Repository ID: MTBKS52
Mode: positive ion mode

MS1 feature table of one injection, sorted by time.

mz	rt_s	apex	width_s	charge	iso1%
507.285	954	3.3e1	6	-	-
421.333	954	1.7e1	3	-	-
662.664	954	1.1e2	8	-	-
567.579	954	9.3e1	6	-	-
563.542	954	6.6e1	6	-	-
100.015	954	3.2e1	7	-	-
184.994	955	1.0e2	12	-	-
510.511	955	9.8e1	17	-	-
565.556	955	7.9e1	4	-	-
619.603	955	7.3e1	2	-	-
690.695	955	7.1e1	6	-	-
732.736	955	4.4e1	7	-	-
653.692	955	4.2e1	8	-	-
693.711	955	3.0e1	4	-	-
136.027	955	2.8e1	6	-	-
458.477	955	2.3e1	6	-	-
646.627	955	1.1e2	9	-	-
141.003	955	5.4e1	5	-	-
638.667	956	1.0e2	5	-	-
625.641	956	7.9e1	6	-	-
686.680	956	6.3e1	4	-	-
716.724	956	5.3e1	5	-	-
505.471	956	2.2e1	3	-	-
522.512	956	9.9e1	4	-	-
527.248	956	9.4e1	4	-	-
615.565	956	5.3e1	4	-	-
685.659	956	2.9e1	4	-	-
571.475	956	2.3e1	3	-	-
648.650	957	1.2e2	9	-	-
581.593	957	9.1e1	12	-	-
589.555	957	6.4e1	4	-	-
486.511	957	3.2e1	6	-	-
534.514	957	9.3e1	6	-	-
567.572	957	9.3e1	8	-	-
607.601	957	9.0e1	5	-	-
705.686	957	3.9e1	3	-	-
715.686	957	3.1e1	3	-	-
522.504	958	1.1e2	6	-	-
484.491	958	6.2e1	3	-	-
514.540	958	4.7e1	9	-	-
506.271	958	4.7e1	6	-	-
158.969	958	4.2e1	4	-	-
722.691	958	4.2e1	5	-	-
223.993	958	2.9e1	4	-	-
593.594	958	1.0e2	9	-	-
692.711	958	7.6e1	3	-	-
647.636	958	6.9e1	4	-	-
675.672	958	5.7e1	4	-	-
492.459	958	4.9e1	4	-	-
511.510	958	4.7e1	3	-	-
479.456	958	1.8e1	7	-	-
660.651	959	1.1e2	12	-	-
633.614	959	7.7e1	4	-	-
609.624	959	7.6e1	13	-	-
144.986	959	6.7e1	5	-	-
140.998	959	5.9e1	5	-	-
684.665	959	4.9e1	4	-	-
697.724	959	2.0e1	3	-	-
678.696	959	7.4e1	8	-	-
686.654	959	7.4e1	6	-	-
633.624	959	7.3e1	8	-	-
583.587	959	6.8e1	3	-	-
718.719	959	6.2e1	7	-	-
146.987	959	4.2e1	12	-	-
591.570	960	8.5e1	11	-	-
642.603	960	7.9e1	4	-	-
284.188	960	3.4e1	3	-	-
495.469	960	3.3e1	5	-	-
641.608	960	8.0e1	7	-	-
520.494	960	7.7e1	5	-	-
143.968	960	7.6e1	6	-	-
496.491	960	7.0e1	4	-	-
700.688	960	6.0e1	6	-	-
664.668	961	1.1e2	12	-	-
139.991	961	8.6e1	6	-	-
349.287	961	7.6e1	2	-	-
332.303	961	9.6e1	6	-	-
647.625	961	7.4e1	4	-	-
607.591	961	6.8e1	5	-	-
603.567	961	6.8e1	7	-	-
595.590	961	6.4e1	4	-	-
498.511	961	5.6e1	5	-	-
506.474	961	5.5e1	14	-	-
310.740	961	4.2e1	3	-	-
573.511	961	3.6e1	7	-	-
555.571	962	7.0e1	11	-	-
513.528	962	4.1e1	4	-	-
534.518	962	8.8e1	4	-	-
145.960	962	3.4e1	6	-	-
630.603	963	1.2e2	16	-	-
674.662	963	1.1e2	8	-	-
600.558	963	7.0e1	4	-	-
112.521	963	2.6e1	8	-	-
103.958	963	2.5e1	6	-	-
760.744	963	2.3e1	4	-	-
575.552	964	6.4e1	7	-	-
521.463	964	4.3e1	4	-	-
527.540	964	3.6e1	6	-	-
494.473	964	5.5e1	4	-	-
511.517	964	4.1e1	3	-	-
447.266	965	4.1e1	5	-	-
112.521	965	2.6e1	8	-	-
638.656	965	1.1e2	8	-	-
522.511	965	1.1e2	8	-	-
607.601	965	9.1e1	3	-	-
614.579	965	8.4e1	4	-	-
589.552	965	6.5e1	6	-	-
706.724	965	5.8e1	3	-	-
141.989	965	3.9e1	8	-	-
658.630	966	9.7e1	7	-	-
617.583	966	7.3e1	6	-	-
158.969	966	5.3e1	7	-	-
468.467	966	3.5e1	6	-	-
500.516	966	3.3e1	4	-	-
102.086	966	2.5e1	5	-	-
624.649	966	9.8e1	3	-	-
593.583	966	9.7e1	8	-	-
567.571	966	9.7e1	11	-	-
595.609	966	9.3e1	8	-	-
512.524	966	7.9e1	14	-	-
141.984	966	4.5e1	5	-	-
621.626	967	1.0e2	15	-	-
676.680	967	9.6e1	5	-	-
546.514	967	7.6e1	6	-	-
623.633	967	7.3e1	3	-	-
549.518	967	5.9e1	11	-	-
561.530	967	4.6e1	8	-	-
756.741	967	3.1e1	5	-	-
495.477	967	2.8e1	6	-	-
588.558	967	1.1e2	6	1	48
687.667	967	5.7e1	17	-	-
714.686	967	5.2e1	5	-	-
141.002	967	4.7e1	5	-	-
574.551	968	1.0e2	4	-	-
113.019	968	2.2e1	7	-	-
616.598	968	1.1e2	4	-	-
692.700	968	8.0e1	5	-	-
584.576	968	7.6e1	3	-	-
537.530	968	6.5e1	14	-	-
146.985	968	4.3e1	5	-	-
649.653	969	7.4e1	4	-	-
694.702	969	7.3e1	5	-	-
615.570	969	5.4e1	2	-	-
136.022	969	1.9e1	4	-	-
635.644	969	8.4e1	4	-	-
718.714	969	5.9e1	5	-	-
399.325	969	2.3e1	5	-	-
591.574	970	7.7e1	7	-	-
527.551	970	4.5e1	5	-	-
112.516	970	2.1e1	6	-	-
532.482	970	6.0e1	5	-	-
706.720	970	5.7e1	5	-	-
673.647	970	5.5e1	6	-	-
301.292	970	5.2e1	3	-	-
547.506	970	4.9e1	3	-	-
484.496	970	4.7e1	10	-	-
710.666	970	3.0e1	6	-	-
683.626	970	3.0e1	4	-	-
624.642	971	1.1e2	6	-	-
577.560	971	8.6e1	8	-	-
702.688	971	7.5e1	4	-	-
670.633	971	5.9e1	5	-	-
716.695	971	4.9e1	4	-	-
524.520	971	1.0e2	5	-	-
680.707	971	7.2e1	5	-	-
686.659	971	6.7e1	6	-	-
675.654	971	5.1e1	5	-	-
629.580	971	5.1e1	3	-	-
535.515	971	4.9e1	3	-	-
492.461	971	4.3e1	5	-	-
140.999	971	3.8e1	6	-	-
478.443	971	2.8e1	8	-	-
545.475	972	3.4e1	10	-	-
102.089	972	2.2e1	3	-	-
226.962	972	1.2e2	14	-	-
660.642	972	1.1e2	4	-	-
638.672	972	1.0e2	5	-	-
619.606	972	8.1e1	8	-	-
589.556	972	5.8e1	5	-	-
655.589	973	3.4e1	5	-	-
537.923	973	2.1e1	6	-	-
581.587	973	9.5e1	8	-	-
628.601	973	9.0e1	5	-	-
688.679	973	7.8e1	5	-	-
265.968	973	4.3e1	6	-	-
760.799	973	2.9e1	6	-	-
609.613	974	9.3e1	4	-	-
583.613	974	5.3e1	4	-	-
587.550	974	4.6e1	5	-	-
170.101	974	2.1e1	4	-	-
605.594	974	8.2e1	3	-	-
651.654	974	7.6e1	6	-	-
690.698	974	7.4e1	8	-	-
551.545	974	7.2e1	3	-	-
511.508	974	4.6e1	4	-	-
643.605	975	5.4e1	9	-	-
494.477	975	5.1e1	6	-	-
762.760	975	3.4e1	3	-	-
186.987	975	2.8e1	6	-	-
435.351	975	2.0e1	8	-	-
666.680	975	8.0e1	4	-	-
542.566	975	6.9e1	5	-	-
629.597	975	5.1e1	3	-	-
518.468	975	4.0e1	7	-	-
591.567	976	7.9e1	10	-	-
512.526	976	7.7e1	6	-	-
577.553	976	6.9e1	6	-	-
603.569	976	6.7e1	5	-	-
549.510	976	5.7e1	6	-	-
265.973	976	4.6e1	5	-	-
630.600	976	1.2e2	20	-	-
644.616	976	9.6e1	3	-	-
678.686	976	9.5e1	5	-	-
617.585	976	8.1e1	11	-	-
637.643	976	6.3e1	4	-	-
362.922	976	3.0e1	5	-	-
681.723	976	3.0e1	5	-	-
660.654	977	1.2e2	13	-	-
579.569	977	1.0e2	11	-	-
609.622	977	8.4e1	4	-	-
593.578	977	8.4e1	5	-	-
158.967	977	5.1e1	3	-	-
647.633	977	7.7e1	14	-	-
496.503	977	6.2e1	4	-	-
514.542	977	4.6e1	4	-	-
714.700	977	4.4e1	4	-	-
705.712	977	3.7e1	5	-	-
593.585	978	1.0e2	9	-	-
659.625	978	6.2e1	10	-	-
754.729	978	2.9e1	3	-	-
560.522	978	9.2e1	9	-	-
551.550	978	6.4e1	6	-	-
589.534	978	5.6e1	4	-	-
736.678	978	2.2e1	3	-	-
769.728	978	2.0e1	5	-	-
226.962	979	1.1e2	3	-	-
621.608	979	9.0e1	6	-	-
631.591	979	8.9e1	5	-	-
728.700	979	4.8e1	5	-	-
143.966	979	4.1e1	5	-	-
170.105	979	2.2e1	3	-	-
581.588	980	1.0e2	6	-	-
522.512	980	9.6e1	9	-	-
619.606	980	8.9e1	2	-	-
146.987	980	4.9e1	9	-	-
430.920	980	4.7e1	5	-	-
527.256	980	3.2e1	3	-	-
663.661	980	7.1e1	7	-	-
616.582	981	1.0e2	5	-	-
617.577	981	6.6e1	4	-	-
577.544	981	7.4e1	5	-	-
628.587	981	7.4e1	9	-	-
558.512	981	4.7e1	8	-	-
547.501	981	3.9e1	2	-	-
658.638	982	1.0e2	12	-	-
540.552	982	9.2e1	4	-	-
537.520	982	6.3e1	5	-	-
463.404	982	1.8e1	5	-	-
595.601	983	1.2e2	17	-	-
674.668	983	1.0e2	10	-	-
678.696	983	8.8e1	7	-	-
666.692	983	7.9e1	5	-	-
490.436	983	2.5e1	5	-	-
609.614	983	9.7e1	12	-	-
623.625	983	8.7e1	5	-	-
637.651	983	6.6e1	7	-	-
575.533	983	6.4e1	4	-	-
653.675	983	5.2e1	6	-	-
506.489	983	4.9e1	6	-	-
514.531	983	4.1e1	4	-	-
144.989	984	1.0e2	61	-	-
581.580	984	8.5e1	6	-	-
534.505	984	8.3e1	5	-	-
645.616	984	7.1e1	4	-	-
698.659	984	5.4e1	6	-	-
572.532	984	4.9e1	5	-	-
561.517	984	4.4e1	5	-	-
748.732	984	2.6e1	4	-	-
524.523	984	1.0e2	8	-	-
542.537	984	5.2e1	2	-	-
621.612	985	1.0e2	8	-	-
520.496	985	6.2e1	4	-	-
601.546	985	6.0e1	10	-	-
745.712	985	2.2e1	3	-	-
170.105	985	1.9e1	6	-	-
549.523	985	6.9e1	7	-	-
589.565	985	6.6e1	6	-	-
793.567	985	5.5e1	3	-	-
571.474	985	3.0e1	3	-	-
661.645	986	7.6e1	5	-	-
546.517	986	6.7e1	5	-	-
714.684	986	4.7e1	5	-	-
504.460	986	3.0e1	5	-	-
111.519	986	1.5e1	4	-	-
522.499	986	7.9e1	4	-	-
518.464	986	4.2e1	2	-	-
674.677	987	8.8e1	6	-	-
567.571	987	8.7e1	8	-	-
547.499	987	5.0e1	7	-	-
613.536	987	4.2e1	4	-	-
562.541	987	1.2e2	6	-	-
572.517	987	6.2e1	4	-	-
496.500	987	5.8e1	3	-	-
732.748	987	3.9e1	4	-	-
139.998	987	2.9e1	5	-	-
754.714	987	2.8e1	7	-	-
100.506	987	1.8e1	5	-	-
575.542	988	6.0e1	5	-	-
685.735	988	2.8e1	4	-	-
624.634	988	1.0e2	7	-	-
664.687	988	9.9e1	4	-	-
548.523	988	9.8e1	10	-	-
660.655	988	9.3e1	3	-	-
607.612	988	9.1e1	5	-	-
694.700	988	7.0e1	5	-	-
480.453	988	4.0e1	5	-	-
472.499	988	2.4e1	6	-	-
610.196	989	1.1e2	7	-	-
593.588	989	1.0e2	6	-	-
607.597	989	1.0e2	3	-	-
551.543	989	7.4e1	8	-	-
673.653	989	7.1e1	5	-	-
430.929	989	6.5e1	7	-	-
629.582	990	5.6e1	6	-	-
112.017	990	4.2e1	8	-	-
399.311	990	3.6e1	4	-	-
565.564	990	7.9e1	4	-	-
508.492	990	6.0e1	2	-	-
705.534	990	5.9e1	5	-	-
530.455	990	3.1e1	5	-	-
737.706	990	2.6e1	6	-	-
676.676	991	9.7e1	3	-	-
480.448	991	3.5e1	3	-	-
529.420	991	3.0e1	3	-	-
186.147	991	1.9e1	4	-	-
524.529	991	9.8e1	10	-	-
614.560	991	8.8e1	4	-	-
591.566	991	8.6e1	6	-	-
522.518	991	7.8e1	5	-	-
567.573	991	7.8e1	2	-	-
519.467	991	4.4e1	4	-	-
514.538	991	3.2e1	4	-	-
470.470	991	2.8e1	5	-	-
158.971	992	7.8e1	14	-	-
690.691	992	7.5e1	3	-	-
560.527	992	7.3e1	3	-	-
673.639	992	6.9e1	9	-	-
645.600	992	6.9e1	6	-	-
570.590	992	6.2e1	6	-	-
802.734	992	1.5e1	5	-	-
554.574	992	1.1e2	6	-	-
624.647	992	1.1e2	14	-	-
406.343	992	8.5e1	10	-	-
589.544	992	7.4e1	7	-	-
642.614	992	7.3e1	3	-	-
102.088	992	2.8e1	14	-	-
740.700	992	2.7e1	3	-	-
136.027	992	2.3e1	3	-	-
595.602	993	9.9e1	11	-	-
265.968	993	6.9e1	10	-	-
600.565	993	6.5e1	3	-	-
572.528	993	6.0e1	5	-	-
685.650	993	4.9e1	7	-	-
184.993	993	2.4e1	4	-	-
505.463	993	2.1e1	4	-	-
658.616	993	9.9e1	6	-	-
665.660	993	7.2e1	4	-	-
542.566	993	4.7e1	4	-	-
714.699	993	4.6e1	5	-	-
776.781	993	2.5e1	4	-	-
621.623	994	9.9e1	3	-	-
666.684	994	8.2e1	6	-	-
603.577	994	7.8e1	2	-	-
111.018	994	5.5e1	5	-	-
569.585	994	5.7e1	4	-	-
684.662	994	5.7e1	4	-	-
551.536	995	8.4e1	7	-	-
684.642	995	7.0e1	4	-	-
498.903	995	4.7e1	5	-	-
715.677	995	3.4e1	5	-	-
609.608	995	8.9e1	4	-	-
688.674	995	8.0e1	9	-	-
614.575	995	7.3e1	3	-	-
577.552	995	7.1e1	7	-	-
482.461	995	4.7e1	5	-	-
492.460	995	3.5e1	4	-	-
649.640	996	9.3e1	4	-	-
678.693	996	7.8e1	11	-	-
613.544	996	5.3e1	5	-	-
570.468	996	4.2e1	7	-	-
610.624	996	1.1e2	4	-	-
579.573	996	8.9e1	7	-	-
265.972	996	7.3e1	5	-	-
566.892	996	4.5e1	4	-	-
653.677	996	4.2e1	4	-	-
511.491	996	3.7e1	4	-	-
593.578	997	1.1e2	6	-	-
526.535	997	8.9e1	15	-	-
539.535	997	7.0e1	11	-	-
146.986	997	5.1e1	18	-	-
